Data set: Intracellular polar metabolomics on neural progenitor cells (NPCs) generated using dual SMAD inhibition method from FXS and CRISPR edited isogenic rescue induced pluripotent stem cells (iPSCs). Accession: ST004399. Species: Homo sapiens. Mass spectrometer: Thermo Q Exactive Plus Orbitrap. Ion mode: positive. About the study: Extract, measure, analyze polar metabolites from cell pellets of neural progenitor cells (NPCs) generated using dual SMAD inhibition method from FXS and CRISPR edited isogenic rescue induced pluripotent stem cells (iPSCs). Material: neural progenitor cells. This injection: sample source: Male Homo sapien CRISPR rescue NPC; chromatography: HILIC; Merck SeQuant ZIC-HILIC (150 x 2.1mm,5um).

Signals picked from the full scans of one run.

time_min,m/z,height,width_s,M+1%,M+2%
4.22,150.077,2.4e5,56,-,-
4.22,99.056,1.9e5,189,-,-
4.22,169.072,1.4e5,148,-,-
4.22,207.017,1.0e5,149,-,-
4.22,257.149,8.2e4,17,-,-
4.22,240.142,6.7e4,50,-,-
4.22,221.092,5.9e4,13,-,-
4.22,168.076,5.4e4,6,-,-
4.22,181.108,4.5e4,10,-,-
4.24,159.149,2.0e5,30,-,-
4.24,206.117,8.6e4,78,-,-
4.24,445.164,5.7e4,21,-,-
4.24,167.154,5.3e4,9,-,-
4.26,196.108,6.2e4,20,-,-
4.26,160.967,5.8e4,23,-,-
4.26,132.149,4.9e4,16,-,-
4.29,180.102,1.4e5,22,-,-
4.29,164.057,8.4e4,16,-,-
4.29,194.067,6.8e4,13,-,-
4.29,166.040,6.4e4,9,-,-
4.31,222.116,2.1e5,23,-,-
4.31,148.116,1.1e5,165,-,-
4.31,191.048,1.0e5,24,-,-
4.31,629.313,7.0e4,36,-,-
4.31,333.168,5.4e4,13,-,-
4.34,195.076,4.7e4,9,-,-
4.36,232.040,4.1e5,172,-,-
4.36,237.123,2.9e5,23,-,-
4.36,125.082,1.7e5,199,-,-
4.36,178.072,1.3e5,138,-,-
4.36,242.284,1.1e5,131,-,-
4.36,270.097,9.0e4,30,-,-
4.36,232.082,6.7e4,56,-,-
4.36,206.067,6.6e4,67,-,-
4.36,158.040,5.9e4,11,-,-
4.36,203.081,5.8e4,7,-,-
4.38,91.055,2.7e5,9,-,-
4.38,138.066,1.7e5,181,-,-
4.38,136.067,6.5e4,83,-,-
4.38,187.144,6.5e4,32,-,-
4.41,189.123,3.8e5,43,-,-
4.41,160.097,2.0e5,39,-,-
4.41,118.082,1.4e5,37,-,-
4.41,176.037,1.3e5,19,-,-
4.41,140.070,1.2e5,10,-,-
4.41,136.056,1.1e5,17,-,-
4.41,251.096,1.1e5,131,-,-
4.41,118.083,9.5e4,20,-,-
4.41,435.165,7.7e4,86,-,-
4.41,82.066,7.6e4,19,-,-
4.41,238.118,5.8e4,17,-,-
4.41,157.061,4.9e4,14,-,-
4.43,258.073,2.9e5,20,-,-
4.43,134.117,2.8e5,16,-,-
4.43,179.064,1.3e5,384,-,-
4.43,217.118,6.3e4,19,-,-
4.45,221.115,2.0e5,21,-,-
4.45,200.092,1.9e5,40,-,-
4.45,174.128,1.2e5,181,-,-
4.45,251.069,9.7e4,21,-,-
4.45,207.124,7.2e4,11,-,-
4.45,174.076,6.9e4,16,-,-
4.45,193.108,6.4e4,13,-,-
4.45,416.373,6.4e4,23,-,-
4.45,284.331,5.7e4,11,-,-
4.45,732.552,5.6e4,26,-,-
4.45,236.072,5.5e4,11,-,-
4.48,324.091,1.3e5,17,-,-
4.48,369.149,9.5e4,11,-,-
4.48,175.107,6.0e4,7,-,-
4.48,213.094,5.5e4,19,-,-
4.50,220.129,2.7e5,19,-,-
4.50,264.081,1.6e5,23,-,-
4.50,235.080,1.1e5,98,-,-
4.53,245.095,3.3e5,17,26,-
4.53,137.059,2.7e5,126,-,-
4.53,144.065,2.7e5,72,-,-
4.53,220.132,2.1e5,21,-,-
4.53,154.053,1.2e5,54,-,-
4.53,520.508,1.1e5,37,-,-
4.53,136.067,9.9e4,29,-,-
4.53,200.237,7.9e4,126,-,-
4.53,405.199,7.8e4,52,-,-
4.53,128.090,7.4e4,24,-,-
4.53,206.092,7.4e4,52,-,-
4.53,298.095,6.5e4,16,-,-
4.53,154.050,6.4e4,67,-,-
4.53,97.029,5.5e4,10,-,-
4.55,126.103,4.4e5,52,-,-
4.55,201.123,4.0e5,188,-,-
4.55,143.154,3.6e5,32,-,-
4.55,91.054,2.3e5,7,-,-
4.55,163.098,1.8e5,82,-,-
4.55,138.055,1.4e5,186,-,-
4.55,223.107,9.0e4,103,-,-
4.55,225.123,8.3e4,40,-,-
4.55,421.173,7.9e4,21,-,-
4.55,157.045,5.4e4,9,-,-
4.57,184.108,1.1e5,125,-,-
4.57,175.086,7.8e4,133,-,-
4.57,87.100,7.3e4,9,-,-
4.57,227.085,6.8e4,9,-,-
4.57,205.108,5.6e4,13,-,-
4.57,124.041,4.9e4,21,-,-
4.60,112.039,1.7e5,135,-,-
4.60,72.045,8.7e4,90,-,-
4.60,170.096,8.7e4,171,-,-
4.60,175.097,7.5e4,47,-,-
4.60,225.087,5.6e4,11,-,-
4.60,257.149,5.2e4,11,-,-
4.60,129.055,5.0e4,7,-,-
4.62,94.065,1.4e5,163,-,-
4.62,87.056,1.1e5,174,-,-
4.62,176.875,9.9e4,17,-,-
4.62,126.091,7.4e4,99,-,-
4.62,216.066,6.7e4,24,-,-
4.62,207.076,6.5e4,73,-,-
4.62,122.086,6.3e4,14,-,-
4.62,255.243,6.2e4,20,-,-
4.62,152.022,5.5e4,7,-,-
4.62,166.072,4.8e4,14,-,-
4.65,258.170,1.2e5,11,-,-
4.65,348.070,1.2e5,105,-,-
4.65,236.072,5.8e4,17,-,-
4.67,132.065,1.3e5,99,-,-
4.67,215.102,1.1e5,119,-,-
4.67,146.129,6.1e4,10,-,-
4.67,275.089,5.9e4,17,-,-
4.69,345.086,1.6e5,22,-,-
4.69,210.133,1.3e5,24,-,-
4.69,221.092,8.4e4,63,-,-
4.69,238.118,6.3e4,16,-,-
4.72,115.050,8.3e4,135,-,-
4.72,240.152,5.9e4,10,-,-
4.72,585.287,5.4e4,23,-,-
4.74,182.102,1.1e5,17,-,-
4.77,91.055,2.4e5,14,-,-
4.77,175.144,1.4e5,32,-,-
4.77,147.065,1.1e5,23,-,-
4.77,203.102,9.7e4,23,-,-
4.77,222.148,7.7e4,14,-,-
4.77,160.967,7.6e4,27,-,-
4.77,122.077,6.5e4,34,-,-
4.77,94.930,5.7e4,22,-,-
4.77,207.087,5.5e4,16,-,-
4.77,268.089,5.3e4,36,-,-
4.77,233.092,4.9e4,20,-,-
4.77,100.040,4.7e4,10,-,-
4.79,141.066,2.3e5,222,-,-
4.79,142.050,2.1e5,100,-,-
4.79,165.076,1.9e5,19,-,-
4.79,215.139,1.5e5,26,-,-
4.79,190.097,1.3e5,64,-,-
4.79,187.057,1.2e5,22,-,-
4.79,175.108,9.5e4,39,-,-
4.79,118.123,9.5e4,86,-,-
4.79,107.049,9.5e4,17,-,-
4.79,136.076,8.4e4,65,-,-
4.79,206.102,7.3e4,132,-,-
4.79,125.060,7.2e4,16,-,-
4.79,103.039,7.0e4,19,-,-
4.79,203.031,6.9e4,11,-,-
4.81,118.065,2.8e5,19,-,-
4.81,210.050,1.9e5,16,-,-
4.81,149.060,1.3e5,16,-,-
4.81,255.155,9.9e4,65,-,-
4.81,117.066,8.2e4,16,-,-
4.81,131.049,8.1e4,13,-,-
4.81,316.189,7.6e4,19,-,-
4.81,400.243,5.9e4,23,-,-
4.84,142.086,1.5e5,20,-,-
4.84,146.117,1.5e5,36,-,-
4.84,190.086,9.1e4,24,-,-
4.84,247.106,6.1e4,10,-,-
4.86,144.081,1.4e5,13,-,-
4.86,270.109,1.1e5,175,-,-
4.86,165.066,1.1e5,152,-,-
4.86,178.086,7.2e4,9,-,-
4.86,105.070,6.1e4,16,-,-
4.86,244.097,5.9e4,9,-,-
4.88,152.082,1.3e5,100,-,-
4.88,294.154,7.9e4,19,-,-
4.88,333.168,7.1e4,13,-,-
4.88,268.186,6.3e4,14,-,-
4.88,192.102,5.6e4,19,-,-
4.88,121.065,4.6e4,10,-,-
4.91,229.154,5.8e4,17,-,-
4.93,212.105,8.0e4,16,-,-
4.93,203.139,7.5e4,42,-,-
4.93,163.112,6.5e4,16,-,-
4.93,163.050,5.3e4,6,-,-
4.93,276.144,4.3e4,10,-,-
4.96,71.061,7.5e4,53,-,-
4.96,164.056,4.9e4,46,-,-
4.98,158.129,2.3e5,179,-,-
4.98,106.053,6.5e4,29,-,-
4.98,180.087,5.9e4,11,-,-
5.00,520.508,5.9e4,10,-,-
5.00,421.173,5.3e4,22,-,-
5.03,139.098,2.1e5,20,-,-
